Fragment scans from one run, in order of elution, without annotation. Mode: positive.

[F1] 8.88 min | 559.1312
184.8862: 4
357.0712: 2
559.1302: 100

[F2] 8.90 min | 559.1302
184.8884: 7
559.1315: 100

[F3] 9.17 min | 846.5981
98.0968: 4
146.9816: 6
184.0736: 28
196.0739: 100
197.0758: 5
661.5201: 9
662.5170: 6
664.6179: 6
682.6427: 4
731.5012: 7
790.5668: 6
844.5781: 10
846.6002: 16

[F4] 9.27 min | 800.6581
184.0735: 100
185.0763: 9
252.2690: 6
264.2687: 36
283.0191: 7
590.5902: 5
602.5905: 11
603.5911: 7
620.5984: 10
798.5956: 4

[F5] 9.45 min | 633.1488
264.2681: 14
358.0622: 4
633.1488: 100

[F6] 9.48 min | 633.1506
264.2685: 3
287.0068: 2
301.0674: 2
355.0658: 2
357.0729: 3
373.1037: 2
633.1502: 100

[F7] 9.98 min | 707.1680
184.0742: 30
355.0685: 4
356.0727: 3
357.0713: 3
707.1677: 100

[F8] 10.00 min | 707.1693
180.8945: 2
184.0744: 15
200.9522: 2
223.0670: 2
284.8143: 2
299.0647: 2
355.0679: 2
356.0705: 2
357.0611: 5
361.0269: 2
373.0970: 2
707.1679: 100

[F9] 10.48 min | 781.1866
167.0602: 2
184.0740: 19
216.9230: 9
223.0655: 3
224.0594: 2
226.9516: 10
355.0654: 4
356.0684: 2
357.0675: 3
361.0313: 3
778.5007: 2
781.1872: 100

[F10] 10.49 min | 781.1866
184.0734: 21
200.9558: 3
206.8948: 2
216.9229: 10
226.9514: 7
285.0128: 2
299.0602: 3
301.0555: 2
355.0701: 6
356.0764: 2
357.0722: 3
359.0278: 3
361.0279: 2
410.8589: 2
777.4766: 3
781.1850: 100

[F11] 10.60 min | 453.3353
80.9479: 7
90.9767: 6
184.8888: 5
187.0369: 100
188.0389: 13
216.9238: 9
453.3313: 15

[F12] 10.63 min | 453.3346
80.9475: 5
90.9771: 13
158.9647: 4
187.0368: 100
188.0405: 12
205.0468: 11
453.3312: 8

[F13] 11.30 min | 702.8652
90.9775: 5
158.9635: 26
200.9514: 8
216.9227: 10
226.9515: 100
227.9540: 5
294.9399: 4
362.9243: 13

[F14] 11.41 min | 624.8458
90.9759: 6
158.9645: 12
216.9218: 16
218.9190: 4
226.9520: 26
477.9920: 4
540.0046: 11
560.4943: 4
622.0275: 100
623.0280: 18

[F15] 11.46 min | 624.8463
90.9772: 6
158.9649: 10
216.9235: 15
218.9190: 8
226.9515: 22
477.9883: 6
540.0072: 12
558.0140: 4
622.0289: 100
623.0309: 15

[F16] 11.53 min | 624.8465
90.9762: 6
158.9641: 13
216.9221: 17
218.9224: 6
226.9509: 26
393.9685: 6
477.9855: 6
540.0029: 10
558.0217: 4
622.0285: 100
623.0297: 15

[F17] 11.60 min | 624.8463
90.9773: 6
158.9637: 13
216.9228: 19
218.9201: 4
226.9521: 35
477.9918: 6
540.0040: 8
622.0280: 100
623.0308: 17

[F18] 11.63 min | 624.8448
90.9779: 4
158.9653: 10
216.9223: 15
226.9513: 28
540.0087: 11
622.0304: 100
623.0311: 15

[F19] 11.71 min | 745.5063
83.0609: 100
84.0651: 7
90.9756: 7
158.9641: 8
200.9532: 20
216.9222: 11
226.9509: 30
336.9265: 5
686.4341: 4

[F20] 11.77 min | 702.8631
90.9774: 6
158.9646: 23
226.9516: 100
294.9392: 7
362.9267: 12
430.9154: 6

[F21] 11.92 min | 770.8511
158.9646: 26
184.0717: 7
226.9518: 100
362.9274: 25
430.9138: 14

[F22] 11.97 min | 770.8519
90.9785: 4
158.9625: 15
184.0721: 5
226.9521: 100
294.9395: 11
362.9285: 17
430.9129: 8

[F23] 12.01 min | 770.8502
158.9641: 15
184.0741: 8
226.9519: 100
227.9533: 9
294.9381: 9
362.9255: 23
430.9210: 9

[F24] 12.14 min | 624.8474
158.9646: 14
216.9236: 18
218.9201: 6
226.9507: 32
393.9704: 4
477.9923: 4
540.0101: 10
622.0287: 100
623.0314: 10

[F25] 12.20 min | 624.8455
90.9771: 6
158.9636: 13
200.9516: 5
216.9230: 28
218.9200: 7
226.9509: 37
352.8991: 5
393.9687: 5
540.0055: 10
622.0272: 100
623.0295: 17

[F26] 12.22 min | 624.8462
90.9765: 13
158.9632: 20
216.9224: 32
218.9205: 9
226.9512: 50
477.9905: 10
540.0065: 12
558.0161: 5
622.0292: 100
623.0303: 18

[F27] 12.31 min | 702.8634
90.9765: 5
158.9644: 24
226.9519: 100
294.9380: 5
362.9276: 10
430.9150: 8

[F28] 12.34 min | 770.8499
90.9764: 5
158.9640: 22
184.0743: 11
226.9516: 100
227.9540: 4
294.9398: 9
362.9257: 28
430.9135: 18

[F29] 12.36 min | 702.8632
90.9771: 6
158.9642: 23
226.9516: 100
294.9391: 5
362.9260: 18
430.9134: 8

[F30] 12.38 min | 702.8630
90.9774: 7
158.9646: 29
184.0745: 8
226.9516: 100
362.9255: 11
430.9129: 5

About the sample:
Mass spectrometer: maXis
This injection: run type: blank; method: polar C18, ESI positive, DDA, maXis HD
Study: Fishgut Samples from Kona June 2019
MassIVE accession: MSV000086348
